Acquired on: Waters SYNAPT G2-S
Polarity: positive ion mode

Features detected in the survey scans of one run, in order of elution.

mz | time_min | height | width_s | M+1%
181.925 | 5.17 | 3.0e2 | 3 | -
192.942 | 5.17 | 2.4e2 | 10 | -
184.883 | 5.17 | 1.9e2 | 3 | -
91.047 | 5.17 | 1.8e2 | 8 | -
97.955 | 5.18 | 2.0e2 | 5 | -
139.957 | 5.18 | 1.8e2 | 16 | -
182.983 | 5.18 | 1.4e2 | 7 | -
168.950 | 5.18 | 9.9e1 | 4 | -
127.973 | 5.19 | 3.5e2 | 5 | -
317.052 | 5.19 | 2.6e2 | 6 | -
241.102 | 5.19 | 1.9e2 | 4 | -
100.925 | 5.19 | 1.0e2 | 8 | -
218.105 | 5.20 | 2.2e2 | 10 | -
236.939 | 5.20 | 1.9e2 | 9 | -
166.954 | 5.20 | 1.9e2 | 9 | -
112.962 | 5.20 | 1.5e2 | 2 | -
243.179 | 5.20 | 2.7e2 | 5 | -
177.125 | 5.20 | 2.1e2 | 7 | -
95.966 | 5.20 | 1.9e2 | 8 | -
135.074 | 5.20 | 1.8e2 | 16 | -
207.982 | 5.20 | 1.7e2 | 6 | -
114.085 | 5.20 | 1.4e2 | 8 | -
384.274 | 5.20 | 1.3e2 | 7 | -
214.919 | 5.21 | 1.7e2 | 9 | -
309.941 | 5.21 | 1.6e2 | 10 | -
136.915 | 5.21 | 1.5e2 | 10 | -
156.956 | 5.21 | 1.1e2 | 10 | -
158.091 | 5.21 | 9.3e1 | 2 | -
199.177 | 5.22 | 3.1e2 | 8 | -
125.979 | 5.22 | 2.4e2 | 8 | -
209.927 | 5.22 | 2.3e2 | 8 | -
184.989 | 5.22 | 1.9e2 | 6 | -
302.080 | 5.22 | 1.3e2 | 4 | -
126.965 | 5.26 | 3.5e2 | 8 | -
144.074 | 5.26 | 3.4e2 | 10 | -
118.059 | 5.26 | 1.6e2 | 6 | -
105.027 | 5.26 | 1.4e2 | 4 | -
125.101 | 5.26 | 1.1e2 | 6 | -
233.072 | 5.27 | 2.2e2 | 5 | -
114.964 | 5.27 | 2.1e2 | 6 | -
187.089 | 5.27 | 2.0e2 | 10 | -
192.936 | 5.27 | 1.8e2 | 10 | -
104.002 | 5.28 | 4.8e2 | 14 | -
141.977 | 5.28 | 2.8e2 | 23 | -
284.237 | 5.28 | 2.7e2 | 6 | -
193.926 | 5.28 | 1.6e2 | 7 | -
222.125 | 5.28 | 1.2e2 | 6 | -
114.059 | 5.28 | 8.9e1 | 7 | -
190.929 | 5.29 | 3.8e2 | 3 | -
156.037 | 5.29 | 3.6e2 | 12 | -
158.082 | 5.29 | 1.7e2 | 10 | -
334.190 | 5.29 | 1.3e2 | 6 | -
202.893 | 5.29 | 1.2e2 | 5 | -
192.156 | 5.30 | 4.5e2 | 15 | -
177.123 | 5.30 | 2.3e2 | 7 | -
173.044 | 5.31 | 3.9e2 | 5 | -
233.076 | 5.31 | 1.8e2 | 10 | -
297.876 | 5.31 | 1.2e2 | 4 | -
102.947 | 5.31 | 1.2e2 | 4 | -
214.139 | 5.31 | 2.8e2 | 7 | -
136.107 | 5.31 | 2.2e2 | 6 | -
103.949 | 5.31 | 1.8e2 | 6 | -
133.096 | 5.32 | 1.4e2 | 3 | -
293.110 | 5.33 | 2.8e2 | 3 | -
192.947 | 5.34 | 2.3e2 | 11 | -
317.051 | 5.34 | 1.9e2 | 6 | -
189.016 | 5.34 | 1.7e2 | 20 | -
201.882 | 5.34 | 1.3e2 | 7 | -
187.091 | 5.35 | 2.5e2 | 3 | -
209.924 | 5.36 | 2.1e2 | 11 | -
139.958 | 5.36 | 1.4e2 | 8 | -
115.973 | 5.36 | 1.2e2 | 7 | -
98.977 | 5.36 | 8.4e1 | 5 | -
166.954 | 5.37 | 2.2e2 | 12 | -
192.143 | 5.37 | 1.8e2 | 15 | -
184.883 | 5.37 | 1.1e2 | 3 | -
284.240 | 5.38 | 2.0e2 | 5 | -
383.264 | 5.38 | 1.5e2 | 3 | -
114.084 | 5.38 | 1.2e2 | 6 | -
268.909 | 5.39 | 3.0e2 | 15 | -
246.860 | 5.39 | 1.7e2 | 4 | -
131.945 | 5.39 | 1.5e2 | 6 | -
172.129 | 5.39 | 1.5e2 | 5 | -
209.979 | 5.39 | 1.4e2 | 4 | -
157.997 | 5.39 | 1.4e2 | 9 | -
222.955 | 5.39 | 9.8e1 | 6 | -
112.964 | 5.39 | 8.6e1 | 5 | -
140.062 | 5.40 | 2.8e2 | 4 | -
154.977 | 5.40 | 1.7e2 | 4 | -
92.959 | 5.40 | 9.6e1 | 4 | -
277.106 | 5.42 | 2.5e2 | 10 | -
236.936 | 5.42 | 2.2e2 | 11 | -
429.252 | 5.42 | 2.1e2 | 16 | -
223.904 | 5.42 | 1.6e2 | 9 | -
204.115 | 5.42 | 1.5e2 | 17 | -
110.003 | 5.42 | 1.5e2 | 7 | -
179.060 | 5.42 | 1.3e2 | 8 | -
130.001 | 5.43 | 2.3e2 | 5 | -
114.956 | 5.43 | 1.7e2 | 5 | -
192.138 | 5.43 | 1.4e2 | 11 | -
413.282 | 5.44 | 1.3e2 | 6 | -
105.027 | 5.47 | 1.2e2 | 7 | -
172.128 | 5.48 | 2.2e2 | 2 | -
111.086 | 5.49 | 2.0e2 | 5 | -
284.209 | 5.49 | 1.8e2 | 7 | -
187.122 | 5.49 | 1.6e2 | 14 | -
262.135 | 5.49 | 1.5e2 | 12 | -
138.984 | 5.49 | 1.4e2 | 12 | -
138.959 | 5.49 | 1.2e2 | 4 | -
136.105 | 5.49 | 1.1e2 | 5 | -
156.037 | 5.50 | 3.5e2 | 16 | -
134.936 | 5.50 | 1.5e2 | 5 | -
133.080 | 5.50 | 1.5e2 | 9 | -
317.049 | 5.50 | 1.2e2 | 4 | -
98.979 | 5.50 | 1.2e2 | 5 | -
126.981 | 5.51 | 2.1e2 | 8 | -
141.104 | 5.52 | 1.6e2 | 7 | -
173.925 | 5.52 | 1.3e2 | 5 | -
309.940 | 5.52 | 1.1e2 | 15 | -
183.108 | 5.53 | 3.7e2 | 10 | -
125.981 | 5.53 | 2.7e2 | 7 | -
181.929 | 5.53 | 2.3e2 | 15 | -
130.059 | 5.53 | 1.5e2 | 13 | -
124.949 | 5.53 | 1.4e2 | 13 | -
154.978 | 5.53 | 1.4e2 | 6 | -
275.111 | 5.53 | 1.2e2 | 6 | -
192.135 | 5.53 | 8.2e1 | 4 | -
147.026 | 5.53 | 8.1e1 | 5 | -
200.144 | 5.54 | 2.7e2 | 4 | -
195.118 | 5.54 | 2.6e2 | 5 | -
131.924 | 5.54 | 2.3e2 | 13 | -
201.883 | 5.54 | 2.0e2 | 12 | -
100.926 | 5.54 | 1.9e2 | 5 | -
236.939 | 5.54 | 1.8e2 | 5 | -
268.907 | 5.54 | 1.7e2 | 6 | -
166.952 | 5.54 | 1.3e2 | 4 | -
175.107 | 5.54 | 1.2e2 | 7 | -
209.926 | 5.56 | 3.3e2 | 4 | -
139.957 | 5.56 | 1.6e2 | 8 | -
192.941 | 5.56 | 1.5e2 | 5 | -
55.927 | 5.56 | 9.5e1 | 4 | -
156.957 | 5.56 | 1.2e2 | 5 | -
245.894 | 5.56 | 8.7e1 | 5 | -
70.935 | 5.56 | 6.6e1 | 4 | -
172.130 | 5.57 | 2.2e2 | 12 | -
138.964 | 5.57 | 1.8e2 | 14 | -
135.985 | 5.57 | 1.6e2 | 20 | -
118.080 | 5.57 | 1.4e2 | 2 | -
125.102 | 5.57 | 1.4e2 | 10 | -
112.961 | 5.57 | 1.3e2 | 15 | -
218.104 | 5.57 | 1.0e2 | 4 | -
194.001 | 5.57 | 8.5e1 | 7 | -
174.123 | 5.58 | 1.7e2 | 2 | -
247.890 | 5.58 | 1.4e2 | 3 | -
368.276 | 5.58 | 1.1e2 | 5 | -
136.069 | 5.58 | 7.9e1 | 6 | -
317.052 | 5.59 | 1.4e2 | 12 | -
98.966 | 5.59 | 1.4e2 | 11 | -
140.997 | 5.59 | 1.3e2 | 11 | -
173.078 | 5.59 | 1.3e2 | 5 | -
199.176 | 5.61 | 2.5e2 | 9 | -
172.127 | 5.61 | 2.1e2 | 8 | -
127.974 | 5.61 | 2.0e2 | 4 | -
192.937 | 5.61 | 1.9e2 | 6 | -
177.123 | 5.61 | 1.9e2 | 5 | -
184.990 | 5.61 | 1.7e2 | 4 | -
218.927 | 5.61 | 1.7e2 | 5 | -
222.954 | 5.61 | 7.9e1 | 4 | -
231.118 | 5.61 | 3.3e2 | 7 | -
182.957 | 5.61 | 2.6e2 | 16 | -
97.955 | 5.61 | 2.3e2 | 7 | -
136.106 | 5.61 | 1.5e2 | 7 | -
233.073 | 5.61 | 1.4e2 | 3 | -
136.925 | 5.62 | 2.8e2 | 8 | -
312.329 | 5.62 | 2.8e2 | 12 | -
191.941 | 5.62 | 2.2e2 | 7 | -
223.904 | 5.62 | 1.7e2 | 16 | -
172.973 | 5.62 | 1.7e2 | 6 | -
192.143 | 5.62 | 1.7e2 | 11 | -
131.945 | 5.62 | 1.0e2 | 15 | -
166.955 | 5.62 | 9.4e1 | 2 | -
208.940 | 5.63 | 1.9e2 | 5 | -
391.266 | 5.63 | 1.6e2 | 7 | -
230.888 | 5.64 | 4.1e2 | 7 | -
192.155 | 5.64 | 3.8e2 | 5 | -
174.144 | 5.64 | 2.8e2 | 6 | -
197.124 | 5.64 | 2.3e2 | 7 | -
258.885 | 5.64 | 1.8e2 | 6 | -
144.075 | 5.65 | 3.5e2 | 5 | -
312.325 | 5.65 | 2.6e2 | 6 | -
184.882 | 5.65 | 1.7e2 | 6 | -
92.960 | 5.68 | 1.8e2 | 8 | -
91.048 | 5.68 | 1.6e2 | 5 | -
204.098 | 5.68 | 1.4e2 | 6 | -
207.982 | 5.68 | 1.4e2 | 10 | -
241.884 | 5.70 | 1.8e2 | 7 | -
115.973 | 5.70 | 1.2e2 | 6 | -
114.959 | 5.71 | 2.4e2 | 13 | -
429.248 | 5.71 | 2.1e2 | 3 | -
367.265 | 5.71 | 1.2e2 | 7 | -
